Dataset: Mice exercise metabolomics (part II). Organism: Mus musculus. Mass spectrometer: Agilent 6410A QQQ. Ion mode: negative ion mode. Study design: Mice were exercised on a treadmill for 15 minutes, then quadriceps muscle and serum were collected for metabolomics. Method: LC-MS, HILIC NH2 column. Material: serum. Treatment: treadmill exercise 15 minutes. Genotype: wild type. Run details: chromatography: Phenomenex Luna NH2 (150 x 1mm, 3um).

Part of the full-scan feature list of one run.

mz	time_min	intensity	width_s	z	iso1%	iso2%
201.115	16.00	1.7e3	7	-	-	-
125.100	16.00	1.0e3	4	-	-	-
159.068	16.00	9.3e2	8	-	-	-
687.075	16.02	8.8e2	9	-	-	-
241.993	16.02	8.4e2	4	-	-	-
651.098	16.03	1.4e3	3	-	-	-
204.046	16.03	1.4e3	6	-	-	-
705.995	16.03	1.0e3	11	-	-	-
188.913	16.05	1.0e3	25	-	-	-
59.022	16.07	2.6e3	11	-	-	-
197.818	16.07	1.9e3	11	-	-	-
220.898	16.07	1.6e3	9	-	-	-
138.952	16.07	1.5e3	9	-	-	-
116.970	16.07	1.2e3	8	-	-	-
199.814	16.07	9.5e2	10	-	-	-
72.979	16.07	9.1e2	12	-	-	-
177.051	16.08	2.6e3	6	-	-	-
258.931	16.08	1.1e3	15	-	-	-
236.872	16.10	3.2e3	13	-	-	-
132.948	16.10	2.7e3	9	-	-	-
344.042	16.10	2.1e3	16	-	-	-
61.001	16.10	1.7e3	13	-	-	-
117.026	16.10	1.4e3	9	-	-	-
307.090	16.10	1.3e3	10	-	-	-
108.911	16.10	1.2e3	12	-	-	-
143.117	16.10	1.0e3	12	-	-	-
228.859	16.10	8.4e2	11	-	-	-
134.905	16.12	2.5e3	16	-	-	-
275.035	16.12	1.7e3	5	-	-	-
236.997	16.12	1.5e3	7	-	-	-
174.991	16.12	1.3e3	7	-	-	-
279.046	16.12	1.3e3	6	-	-	-
192.968	16.12	8.6e2	15	-	-	-
92.940	16.12	8.4e2	8	-	-	-
170.981	16.13	2.3e3	7	-	-	-
157.134	16.13	1.6e3	9	-	-	-
237.001	16.13	1.5e3	11	-	-	-
136.036	16.13	1.4e3	8	-	-	-
310.807	16.13	1.1e3	11	-	-	-
173.970	16.13	9.5e2	10	-	-	-
73.001	16.13	8.4e2	6	-	-	-
154.928	16.15	3.2e3	4	-	-	-
154.955	16.15	2.7e3	8	-	-	-
74.034	16.15	2.3e3	7	-	-	-
624.059	16.15	2.3e3	8	1	24	-
285.110	16.15	1.0e3	10	-	-	-
244.912	16.15	8.9e2	7	-	-	-
283.276	16.17	1.9e3	9	-	-	-
572.086	16.17	1.6e3	9	-	-	-
564.073	16.17	1.4e3	6	-	-	-
536.078	16.17	9.7e2	6	-	-	-
94.990	16.17	8.7e2	11	-	-	-
157.001	16.18	1.5e3	10	-	-	-
188.992	16.18	1.1e3	7	-	-	-
210.028	16.18	9.4e2	7	-	-	-
136.902	16.20	1.0e3	13	-	-	-
248.983	16.22	3.2e3	16	-	-	-
283.268	16.22	1.9e3	54	-	-	-
230.853	16.22	1.1e3	13	-	-	-
250.876	16.23	1.0e3	7	-	-	-
246.900	16.23	8.2e2	6	-	-	-
644.034	16.25	3.8e3	8	1	27	17
261.058	16.25	1.8e3	26	-	-	-
560.081	16.25	1.5e3	7	-	-	-
162.844	16.25	1.2e3	13	-	-	-
376.883	16.25	1.1e3	9	-	-	-
171.013	16.27	2.5e3	9	-	-	-
487.291	16.27	1.8e3	11	1	39	-
560.087	16.27	1.7e3	7	-	-	-
243.034	16.27	1.7e3	9	-	-	-
459.037	16.27	1.4e3	8	-	-	-
300.054	16.27	1.4e3	9	-	-	-
433.302	16.27	9.5e2	30	-	-	-
286.974	16.28	1.4e3	11	-	-	-
496.989	16.28	1.3e3	7	-	-	-
78.964	16.28	1.2e3	8	-	-	-
307.084	16.28	1.0e3	10	-	-	-
378.880	16.28	8.6e2	11	-	-	-
476.177	16.30	2.7e3	11	1	29	-
110.907	16.30	1.2e3	27	-	-	-
503.283	16.30	9.0e2	23	-	-	-
264.049	16.32	1.2e3	6	-	-	-
220.892	16.32	1.1e3	13	-	-	-
339.033	16.32	1.0e3	9	-	-	-
340.974	16.32	1.0e3	6	-	-	-
305.050	16.32	9.7e2	17	-	-	-
199.811	16.32	8.5e2	11	-	-	-
259.028	16.33	3.2e3	13	-	-	-
338.980	16.33	2.0e3	9	-	-	-
211.005	16.33	1.7e3	8	-	-	-
60.997	16.33	1.3e3	33	-	-	-
248.046	16.33	9.3e2	6	-	-	-
197.814	16.35	2.1e3	11	-	-	-
822.107	16.35	1.6e3	8	-	-	-
138.945	16.35	1.6e3	9	-	-	-
116.967	16.35	1.1e3	17	-	-	-
349.052	16.35	1.0e3	11	-	-	-
129.022	16.35	9.3e2	3	-	-	-
236.867	16.37	2.9e3	15	-	-	-
603.005	16.37	2.0e3	9	1	20	-
